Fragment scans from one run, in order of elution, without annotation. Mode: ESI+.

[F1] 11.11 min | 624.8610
[622.029,1000]
[623.032,186]
[540.008,118]
[226.951,66]
[216.925,43]
[477.988,40]
[158.961,39]
[200.952,38]
[123.042,36]
[558.018,34]
[181.085,30]
[393.973,28]
[351.958,26]
[90.976,26]
[455.983,22]
[289.939,21]
[352.890,20]
[475.994,20]

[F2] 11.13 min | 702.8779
[226.950,1000]
[158.964,332]
[362.924,330]
[90.976,176]
[227.953,129]
[200.953,126]
[430.916,113]
[123.039,92]
[181.084,83]
[195.099,80]
[197.077,80]
[216.921,77]
[294.864,74]
[700.433,72]
[237.111,69]
[164.080,68]
[639.533,68]
[137.058,64]

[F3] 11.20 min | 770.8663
[226.951,1000]
[362.926,546]
[430.912,263]
[253.105,130]
[216.926,121]
[181.086,107]
[200.951,95]
[237.104,82]
[294.947,76]
[251.119,73]
[123.042,71]
[336.927,71]
[423.195,67]
[441.214,66]
[425.216,63]
[278.154,62]
[353.186,62]
[209.075,61]

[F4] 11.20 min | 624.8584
[622.029,1000]
[226.951,189]
[623.035,175]
[540.008,103]
[216.921,83]
[158.963,69]
[477.988,50]
[123.042,46]
[200.950,38]
[455.984,34]
[558.013,32]
[475.999,27]
[541.012,25]
[90.977,24]
[331.953,22]
[218.920,20]
[395.961,20]
[181.082,20]

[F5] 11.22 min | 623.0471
[226.950,1000]
[216.923,519]
[158.964,194]
[352.899,178]
[420.886,164]
[362.926,153]
[621.323,151]
[223.092,147]
[621.377,142]
[200.952,141]
[295.155,116]
[198.957,112]
[90.979,107]
[323.149,98]
[354.897,85]
[294.934,82]
[237.109,77]
[286.900,77]

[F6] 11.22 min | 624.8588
[622.029,1000]
[623.033,175]
[540.006,132]
[226.950,106]
[216.924,65]
[158.964,59]
[90.976,47]
[558.022,46]
[123.040,45]
[137.056,37]
[218.919,36]
[132.987,30]
[381.189,30]
[200.951,26]
[455.986,26]
[271.107,25]
[393.965,24]
[251.124,24]

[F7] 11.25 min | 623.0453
[540.003,1000]
[226.953,607]
[477.991,554]
[558.017,344]
[216.920,335]
[158.963,332]
[123.041,231]
[619.432,231]
[475.995,206]
[541.011,178]
[218.920,164]
[455.983,144]
[223.093,142]
[621.432,142]
[237.112,139]
[393.967,135]
[181.078,132]
[620.389,130]

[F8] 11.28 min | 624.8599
[622.028,1000]
[623.034,180]
[226.951,173]
[540.012,114]
[477.995,63]
[158.963,57]
[123.040,39]
[216.918,38]
[558.019,37]
[237.110,37]
[200.955,33]
[218.922,28]
[90.975,26]
[393.971,26]
[621.962,25]
[295.149,23]
[323.154,22]
[277.142,22]

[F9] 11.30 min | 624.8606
[622.029,1000]
[623.029,183]
[226.951,149]
[216.921,105]
[540.007,81]
[158.962,54]
[477.988,42]
[90.976,33]
[200.951,30]
[123.042,26]
[393.968,24]
[195.097,21]
[218.919,20]
[558.021,20]
[455.983,19]
[235.132,18]
[209.081,18]
[237.115,15]

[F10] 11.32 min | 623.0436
[226.950,1000]
[540.011,633]
[477.985,432]
[216.922,430]
[558.015,232]
[218.918,217]
[158.964,201]
[413.975,201]
[415.970,190]
[200.955,170]
[237.109,138]
[123.041,129]
[296.160,117]
[207.137,112]
[351.960,108]
[367.175,107]
[455.978,105]
[221.076,100]

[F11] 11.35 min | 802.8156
[226.952,1000]
[362.921,206]
[200.951,148]
[216.923,112]
[430.916,102]
[158.962,99]
[123.038,95]
[271.119,83]
[472.895,79]
[294.938,77]
[336.926,72]
[439.209,70]
[312.146,68]
[393.227,67]
[379.215,64]
[311.147,62]
[800.676,60]
[251.124,59]

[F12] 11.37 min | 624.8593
[622.028,1000]
[623.029,212]
[226.951,145]
[540.005,114]
[216.921,84]
[90.977,73]
[200.953,43]
[218.922,43]
[455.987,39]
[295.150,35]
[413.985,27]
[179.076,24]
[477.986,23]
[158.964,22]
[351.958,21]
[420.882,21]
[237.107,19]
[541.008,19]

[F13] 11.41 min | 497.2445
[158.964,1000]
[90.976,527]
[226.951,335]
[123.041,174]
[163.072,100]
[237.110,86]
[197.077,76]
[179.067,75]
[318.797,62]
[223.094,62]
[309.129,58]
[235.126,58]
[295.149,58]
[181.083,57]
[225.012,52]
[193.085,51]
[363.788,51]
[239.089,48]

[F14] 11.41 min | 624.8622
[622.030,1000]
[226.950,187]
[623.027,126]
[540.013,105]
[200.954,86]
[216.921,75]
[558.013,45]
[123.043,41]
[237.113,40]
[158.963,36]
[195.100,32]
[541.006,31]
[219.029,28]
[477.981,27]
[221.113,25]
[455.992,25]
[415.979,24]
[218.919,24]

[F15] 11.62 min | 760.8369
[226.951,1000]
[216.921,332]
[420.888,227]
[123.041,218]
[352.893,194]
[200.952,151]
[158.965,149]
[218.919,121]
[362.926,109]
[195.095,90]
[269.137,87]
[757.639,82]
[294.939,70]
[354.895,66]
[209.081,64]
[325.160,64]
[298.969,62]
[758.607,62]

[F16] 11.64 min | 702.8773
[226.952,1000]
[158.964,225]
[362.925,138]
[294.940,92]
[430.914,80]
[209.080,69]
[195.101,56]
[197.079,51]
[253.144,50]
[200.956,49]
[227.954,47]
[123.038,46]
[221.121,44]
[671.371,41]
[441.213,40]
[163.072,38]
[90.976,34]
[165.087,33]

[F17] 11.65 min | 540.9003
[200.952,1000]
[256.263,154]
[64.978,141]
[311.288,138]
[158.964,124]
[181.083,116]
[123.040,104]
[237.111,98]
[235.133,91]
[293.138,86]
[137.056,85]
[309.168,75]
[471.213,75]
[80.949,70]
[132.986,68]
[223.093,67]
[367.213,65]
[539.323,64]

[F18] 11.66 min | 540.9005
[200.952,1000]
[336.926,241]
[539.280,176]
[235.127,99]
[195.098,89]
[226.953,77]
[251.128,70]
[123.040,70]
[181.082,66]
[237.111,65]
[158.964,59]
[293.132,52]
[267.116,51]
[165.088,50]
[239.092,46]
[138.064,44]
[283.115,44]
[309.164,43]

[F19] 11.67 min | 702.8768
[226.951,1000]
[362.927,187]
[158.962,163]
[200.951,119]
[90.979,101]
[123.039,96]
[193.086,77]
[216.922,72]
[279.158,70]
[228.957,70]
[298.978,64]
[295.147,52]
[197.083,51]
[430.911,44]
[294.940,43]
[363.926,43]
[237.105,43]
[699.574,41]

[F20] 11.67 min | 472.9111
[200.952,1000]
[471.334,114]
[209.078,101]
[123.041,97]
[137.056,88]
[471.227,88]
[158.967,85]
[164.081,79]
[193.082,78]
[64.975,77]
[197.084,64]
[336.944,59]
[251.128,56]
[417.287,55]
[345.151,53]
[135.000,50]
[207.101,50]
[239.087,50]

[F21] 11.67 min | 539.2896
[200.952,1000]
[311.292,155]
[537.244,138]
[295.152,125]
[64.976,107]
[179.067,100]
[123.040,98]
[191.070,95]
[209.074,89]
[251.121,85]
[226.953,82]
[283.259,80]
[201.956,78]
[235.132,78]
[283.114,75]
[137.059,74]
[90.975,73]
[153.057,68]

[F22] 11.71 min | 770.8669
[226.950,1000]
[362.928,380]
[90.976,203]
[123.041,181]
[430.913,129]
[227.952,121]
[158.963,120]
[294.938,105]
[216.921,102]
[200.950,86]
[237.108,79]
[409.218,78]
[195.101,71]
[231.058,67]
[336.925,67]
[247.056,65]
[83.059,62]
[181.081,61]

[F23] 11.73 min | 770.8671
[226.951,1000]
[362.928,196]
[430.915,130]
[158.963,122]
[123.041,75]
[294.938,67]
[293.135,57]
[223.092,47]
[200.951,47]
[498.893,46]
[235.130,43]
[197.080,40]
[195.101,39]
[768.752,39]
[181.085,38]
[193.080,38]
[298.972,38]
[237.111,37]

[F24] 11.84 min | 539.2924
[200.951,1000]
[158.963,199]
[64.977,135]
[193.082,135]
[123.041,124]
[181.085,114]
[256.266,109]
[237.111,97]
[251.090,85]
[177.086,72]
[90.974,71]
[537.251,69]
[191.065,67]
[307.114,67]
[235.135,64]
[125.019,63]
[268.939,60]
[293.097,60]

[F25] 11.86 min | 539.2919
[200.951,1000]
[64.977,288]
[537.276,182]
[237.110,133]
[123.042,121]
[336.926,113]
[226.949,101]
[197.080,96]
[165.052,93]
[293.131,89]
[121.061,87]
[132.986,85]
[209.078,84]
[279.125,81]
[163.074,79]
[193.087,73]
[179.101,72]
[179.068,69]

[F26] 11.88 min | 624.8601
[622.028,1000]
[226.951,187]
[623.036,155]
[540.011,116]
[158.963,75]
[216.922,66]
[477.993,48]
[90.976,46]
[181.084,37]
[558.016,37]
[475.992,34]
[393.969,30]
[267.122,28]
[200.949,23]
[413.970,23]
[293.141,22]
[218.922,20]
[352.902,19]

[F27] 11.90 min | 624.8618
[622.030,1000]
[226.950,207]
[623.033,169]
[540.004,89]
[216.920,81]
[123.041,60]
[158.965,42]
[200.951,40]
[475.996,40]
[477.991,34]
[455.989,33]
[218.919,32]
[413.982,29]
[393.969,27]
[331.948,25]
[558.022,24]
[90.977,22]
[559.013,22]

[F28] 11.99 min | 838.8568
[226.952,1000]
[430.912,577]
[362.926,428]
[498.900,155]
[200.953,87]
[294.939,77]
[158.964,73]
[298.973,68]
[566.883,67]
[216.917,59]
[227.955,52]
[363.927,47]
[123.043,45]
[336.925,43]
[437.214,39]
[514.971,38]
[540.886,37]
[367.178,37]

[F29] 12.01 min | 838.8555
[226.953,1000]
[430.911,715]
[362.926,541]
[498.898,184]
[158.964,178]
[566.893,147]
[294.943,98]
[90.976,82]
[336.930,69]
[363.926,63]
[123.040,62]
[352.886,60]
[341.162,60]
[251.130,56]
[226.921,53]
[345.153,46]
[197.076,45]
[216.922,43]

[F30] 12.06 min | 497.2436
[158.963,1000]
[90.976,909]
[226.950,625]
[237.109,192]
[123.040,181]
[162.999,104]
[178.099,99]
[179.066,93]
[209.077,91]
[335.181,74]
[80.947,71]
[295.147,70]
[495.262,69]
[277.143,67]
[132.991,64]
[221.115,63]
[155.066,62]
[391.228,61]

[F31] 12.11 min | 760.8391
[226.951,1000]
[216.922,476]
[352.896,297]
[362.927,197]
[158.965,197]
[354.894,172]
[420.881,139]
[200.951,124]
[294.939,110]
[218.914,109]
[421.894,108]
[195.098,104]
[430.908,96]
[90.977,91]
[420.983,85]
[223.095,82]
[251.122,73]
[253.143,72]

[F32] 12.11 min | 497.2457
[90.976,1000]
[158.963,862]
[226.951,807]
[123.041,352]
[237.108,214]
[351.173,150]
[137.057,147]
[223.089,124]
[181.083,105]
[197.078,103]
[195.062,92]
[193.087,89]
[121.061,82]
[177.092,73]
[318.793,72]
[195.097,65]
[91.979,64]
[249.116,64]

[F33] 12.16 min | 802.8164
[226.951,1000]
[362.929,214]
[200.953,185]
[158.964,175]
[216.921,159]
[394.893,101]
[336.928,94]
[309.132,90]
[135.078,76]
[121.065,74]
[237.110,74]
[462.871,73]
[326.899,68]
[313.128,61]
[760.845,61]
[430.916,60]
[90.977,59]
[211.089,59]

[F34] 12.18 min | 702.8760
[226.951,1000]
[362.925,177]
[158.965,175]
[200.953,119]
[123.043,65]
[430.922,62]
[139.072,59]
[90.975,57]
[294.942,53]
[227.950,48]
[209.079,46]
[216.919,39]
[267.121,37]
[700.591,36]
[701.338,35]
[237.109,33]
[137.060,33]
[699.630,32]

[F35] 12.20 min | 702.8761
[226.951,1000]
[158.963,198]
[362.926,143]
[430.912,107]
[90.976,69]
[294.935,54]
[200.953,45]
[699.623,40]
[179.069,38]
[103.014,35]
[237.107,34]
[227.955,33]
[700.404,32]
[123.040,31]
[162.998,31]
[232.911,28]
[265.102,28]
[309.129,28]

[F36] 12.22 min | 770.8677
[226.951,1000]
[362.927,283]
[430.911,146]
[158.964,107]
[123.041,80]
[294.936,69]
[498.904,58]
[227.952,58]
[228.960,58]
[768.733,54]
[216.927,50]
[197.077,50]
[223.107,46]
[269.139,45]
[238.991,44]
[90.978,43]
[307.153,40]
[132.988,39]

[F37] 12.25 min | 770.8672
[226.950,1000]
[362.926,328]
[158.964,207]
[430.915,194]
[227.952,106]
[216.924,88]
[123.041,81]
[179.068,80]
[218.924,68]
[90.974,67]
[296.165,60]
[209.076,60]
[200.954,59]
[298.973,59]
[181.084,56]
[767.727,53]
[425.243,53]
[309.177,51]

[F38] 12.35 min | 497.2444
[90.976,1000]
[158.963,884]
[226.951,524]
[123.039,156]
[237.110,127]
[197.076,116]
[209.077,113]
[121.062,110]
[181.083,107]
[251.094,97]
[253.108,90]
[195.098,86]
[179.069,79]
[179.104,78]
[235.134,78]
[295.157,73]
[177.089,72]
[125.020,71]

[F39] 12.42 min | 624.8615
[622.030,1000]
[226.952,193]
[540.004,144]
[623.034,130]
[216.922,111]
[158.964,68]
[477.986,50]
[200.952,49]
[90.977,32]
[80.948,31]
[558.018,30]
[193.081,26]
[123.041,26]
[352.895,24]
[137.055,23]
[331.957,22]
[218.918,22]
[251.126,22]

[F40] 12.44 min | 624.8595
[622.031,1000]
[226.952,182]
[623.036,155]
[216.924,107]
[540.007,88]
[477.985,63]
[455.989,52]
[158.963,49]
[200.951,44]
[558.014,38]
[218.919,38]
[90.978,34]
[415.978,34]
[393.970,33]
[123.039,27]
[237.109,26]
[235.134,26]
[621.873,25]

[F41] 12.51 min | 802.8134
[226.951,1000]
[200.953,238]
[430.910,183]
[336.929,138]
[352.891,110]
[158.968,101]
[394.890,97]
[598.841,92]
[404.917,91]
[237.112,89]
[362.941,89]
[193.083,87]
[323.149,85]
[294.944,84]
[595.500,80]
[231.062,76]
[179.069,72]
[147.001,69]

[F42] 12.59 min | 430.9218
[90.976,1000]
[158.964,464]
[226.950,156]
[123.043,68]
[209.079,37]
[104.993,34]
[162.995,33]
[429.313,30]
[159.964,27]
[121.058,27]

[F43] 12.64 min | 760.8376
[226.951,1000]
[352.900,265]
[420.886,251]
[158.964,234]
[218.922,212]
[216.925,185]
[123.042,176]
[430.917,155]
[362.927,151]
[200.951,136]
[294.940,93]
[422.877,90]
[237.110,81]
[197.077,67]
[209.080,65]
[488.880,63]
[137.057,59]
[225.076,49]

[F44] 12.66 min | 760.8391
[226.953,1000]
[158.965,236]
[216.921,223]
[420.888,184]
[352.901,148]
[362.927,125]
[354.898,96]
[123.040,89]
[163.072,73]
[121.063,66]
[200.952,62]
[757.376,59]
[195.098,55]
[399.194,54]
[321.137,54]
[210.083,52]
[218.919,51]
[404.909,50]

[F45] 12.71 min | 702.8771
[226.951,1000]
[158.964,139]
[362.926,136]
[430.912,73]
[90.976,70]
[294.938,65]
[123.040,60]
[227.954,60]
[200.952,56]
[700.631,29]
[216.925,28]
[699.612,26]
[207.098,23]
[161.017,23]
[688.403,21]
[221.076,21]
[496.848,21]
[365.164,20]

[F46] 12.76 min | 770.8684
[226.951,1000]
[362.921,282]
[430.913,273]
[181.084,86]
[123.044,75]
[90.977,73]
[158.961,72]
[200.950,71]
[294.946,63]
[498.902,62]
[228.955,56]
[768.733,55]
[237.111,52]
[514.891,50]
[216.926,49]
[243.943,49]
[235.131,45]
[395.240,41]

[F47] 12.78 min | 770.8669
[226.951,1000]
[362.925,399]
[430.914,395]
[158.965,137]
[200.951,104]
[498.897,97]
[216.924,94]
[237.108,91]
[294.939,86]
[123.040,69]
[197.074,65]
[253.105,56]
[466.277,52]
[363.925,51]
[437.201,51]
[193.083,48]
[195.101,44]
[209.082,43]

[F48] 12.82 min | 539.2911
[200.952,1000]
[158.964,110]
[251.126,105]
[351.180,102]
[311.295,95]
[237.110,92]
[181.079,86]
[177.089,83]
[256.260,83]
[123.040,79]
[226.952,79]
[249.147,72]
[536.292,72]
[90.975,69]
[193.079,69]
[223.092,68]
[284.296,62]
[64.980,62]

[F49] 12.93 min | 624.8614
[622.029,1000]
[623.032,184]
[226.951,108]
[216.921,100]
[540.004,85]
[477.990,45]
[200.951,41]
[158.962,40]
[558.020,37]
[218.921,34]
[90.977,33]
[295.149,26]
[559.022,25]
[123.042,24]
[239.086,23]
[181.084,20]
[80.946,18]
[393.974,17]

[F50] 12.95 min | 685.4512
[226.952,1000]
[216.920,471]
[218.920,300]
[200.952,243]
[195.097,186]
[123.041,143]
[412.853,141]
[209.078,140]
[268.962,135]
[193.086,128]
[158.962,121]
[430.904,119]
[80.960,117]
[329.158,117]
[277.139,115]
[311.143,115]
[313.176,114]
[281.142,110]

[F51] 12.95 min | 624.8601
[622.028,1000]
[623.031,215]
[226.951,114]
[540.007,112]
[158.963,104]
[216.923,100]
[90.978,51]
[477.989,50]
[200.953,49]
[558.019,34]
[218.915,27]
[295.152,24]
[415.980,23]
[123.040,22]
[393.966,22]
[475.997,21]
[559.030,19]
[305.142,19]

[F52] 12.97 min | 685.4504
[226.949,1000]
[216.922,598]
[218.922,275]
[181.084,265]
[237.107,261]
[195.102,257]
[123.042,224]
[200.954,215]
[352.895,199]
[90.974,186]
[158.964,184]
[193.083,170]
[209.079,161]
[235.136,159]
[179.068,145]
[279.121,141]
[311.150,141]
[206.901,139]

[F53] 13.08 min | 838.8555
[226.952,1000]
[430.915,864]
[362.925,826]
[498.902,219]
[294.938,177]
[158.964,103]
[566.890,78]
[336.928,73]
[90.977,64]
[200.949,61]
[243.943,57]
[295.940,54]
[431.915,53]
[310.934,52]
[363.935,47]
[227.950,47]
[364.928,47]
[634.879,44]

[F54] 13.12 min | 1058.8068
[226.951,1000]
[650.873,317]
[430.914,250]
[582.878,195]
[362.925,160]
[472.899,119]
[718.844,109]
[158.963,99]
[514.889,97]
[787.831,80]
[566.902,77]
[378.912,70]
[498.905,68]
[582.798,63]
[646.871,61]
[200.949,60]
[336.930,60]
[90.977,55]

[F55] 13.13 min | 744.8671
[336.925,1000]
[404.915,848]
[472.903,753]
[226.953,425]
[540.887,401]
[200.951,346]
[608.880,127]
[541.885,115]
[83.060,98]
[362.926,81]
[405.928,76]
[430.924,74]
[446.915,73]
[474.907,71]
[158.965,68]
[473.900,63]
[718.838,60]
[609.880,52]

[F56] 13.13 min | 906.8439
[430.913,1000]
[226.952,893]
[362.926,667]
[498.902,330]
[566.885,256]
[634.874,160]
[294.938,137]
[431.924,119]
[158.963,115]
[702.862,90]
[363.937,82]
[504.859,49]
[472.904,48]
[703.882,46]
[499.921,43]
[90.976,38]
[336.924,35]
[567.892,35]

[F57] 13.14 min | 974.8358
[430.913,1000]
[226.950,859]
[566.888,678]
[362.924,674]
[498.902,648]
[634.873,371]
[702.866,216]
[158.961,166]
[294.941,136]
[336.930,121]
[770.853,94]
[906.828,86]
[431.912,84]
[567.889,66]
[540.891,62]
[472.902,48]
[572.851,48]
[571.936,47]

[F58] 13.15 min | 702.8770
[226.951,1000]
[362.926,218]
[158.964,162]
[430.915,74]
[90.976,65]
[294.937,54]
[227.954,31]
[200.952,21]
[228.952,19]
[362.859,15]
[431.930,12]

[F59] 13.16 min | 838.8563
[226.951,1000]
[430.912,932]
[362.926,729]
[294.938,193]
[498.900,159]
[158.964,137]
[566.885,137]
[431.911,88]
[227.955,67]
[200.951,64]
[363.929,54]
[90.976,46]
[364.930,35]
[702.863,35]
[634.885,33]
[228.957,28]
[336.926,25]
[568.882,17]

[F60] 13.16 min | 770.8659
[226.951,1000]
[362.926,433]
[430.912,333]
[294.938,94]
[158.964,83]
[498.900,70]
[90.977,58]
[227.958,54]
[431.921,32]
[566.885,30]
[363.933,27]
[364.934,17]
[200.956,17]
[336.925,17]
[634.871,16]
[228.955,14]
[472.896,14]
[566.818,12]

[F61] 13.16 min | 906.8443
[430.915,1000]
[226.951,951]
[362.926,823]
[498.902,490]
[566.886,274]
[158.961,186]
[294.939,145]
[702.864,139]
[200.952,119]
[431.918,91]
[90.976,91]
[634.875,82]
[363.931,78]
[770.850,43]
[499.908,42]
[776.826,39]
[567.903,37]
[359.893,35]

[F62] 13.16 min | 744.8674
[200.952,1000]
[336.926,929]
[226.951,270]
[404.914,248]
[472.907,98]
[158.962,86]
[83.060,79]
[268.940,74]
[540.890,58]
[90.976,50]
[378.912,34]
[430.913,32]
[650.859,31]
[362.930,29]
[446.899,29]
[337.927,25]
[137.056,25]
[227.955,24]

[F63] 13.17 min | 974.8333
[430.914,1000]
[226.950,603]
[362.928,527]
[566.888,395]
[498.902,298]
[634.881,197]
[702.868,178]
[158.967,117]
[90.977,92]
[336.923,70]
[431.921,64]
[200.948,57]
[635.877,53]
[770.846,53]
[294.940,52]
[228.955,51]
[500.906,37]
[432.918,36]

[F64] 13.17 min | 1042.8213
[226.950,1000]
[430.915,881]
[362.926,658]
[702.865,622]
[566.890,604]
[634.874,598]
[498.899,568]
[770.853,382]
[838.846,229]
[635.885,163]
[90.976,117]
[608.872,109]
[158.964,101]
[567.890,91]
[499.900,80]
[431.917,77]
[200.954,76]
[381.188,72]

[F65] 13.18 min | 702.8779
[226.951,1000]
[362.924,176]
[158.964,142]
[430.913,86]
[90.976,68]
[294.938,52]
[227.954,28]
[228.954,20]
[363.930,19]
[498.897,16]
[200.952,15]
[159.967,13]

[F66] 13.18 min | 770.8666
[226.951,1000]
[362.927,286]
[430.915,176]
[158.964,165]
[294.939,74]
[227.955,34]
[200.952,27]
[464.934,20]
[566.887,20]
[336.923,19]
[431.916,17]
[90.976,16]
[430.843,14]
[137.057,11]
[498.897,11]
[225.074,11]

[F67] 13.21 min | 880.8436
[336.927,1000]
[472.904,702]
[404.911,614]
[540.890,555]
[200.952,425]
[226.951,351]
[473.908,170]
[608.876,154]
[362.932,150]
[430.916,142]
[406.922,133]
[158.961,116]
[676.868,101]
[294.943,68]
[123.039,62]
[227.956,49]
[582.880,49]
[541.891,48]

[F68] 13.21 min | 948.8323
[472.902,1000]
[540.891,767]
[404.915,747]
[226.950,705]
[336.926,640]
[608.882,445]
[676.863,366]
[200.953,231]
[362.928,126]
[744.851,96]
[514.906,74]
[541.898,74]
[498.902,71]
[153.099,65]
[473.907,60]
[158.962,59]
[430.909,56]
[677.869,53]

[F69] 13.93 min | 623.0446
[540.006,1000]
[477.989,360]
[558.016,355]
[455.985,168]
[475.992,166]
[393.972,148]
[415.972,130]
[331.954,124]
[541.009,115]
[413.976,97]
[351.959,79]
[457.984,53]
[289.942,45]
[478.982,45]
[353.956,45]
[373.962,44]

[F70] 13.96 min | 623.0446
[540.006,1000]
[477.989,341]
[558.017,300]
[475.995,227]
[455.986,201]
[393.972,173]
[541.007,127]
[413.978,107]
[351.959,97]
[415.974,95]
[331.955,90]
[457.981,61]
[395.972,54]
[289.943,45]

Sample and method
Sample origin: Homo sapiens
MS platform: maXis
Study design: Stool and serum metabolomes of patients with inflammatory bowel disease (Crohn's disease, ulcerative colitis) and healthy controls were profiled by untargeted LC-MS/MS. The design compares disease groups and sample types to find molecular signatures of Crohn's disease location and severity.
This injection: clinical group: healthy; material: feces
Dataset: IBD 200 Human Fecal and Serum Samples 020520
Keywords: human, fecal, IBD
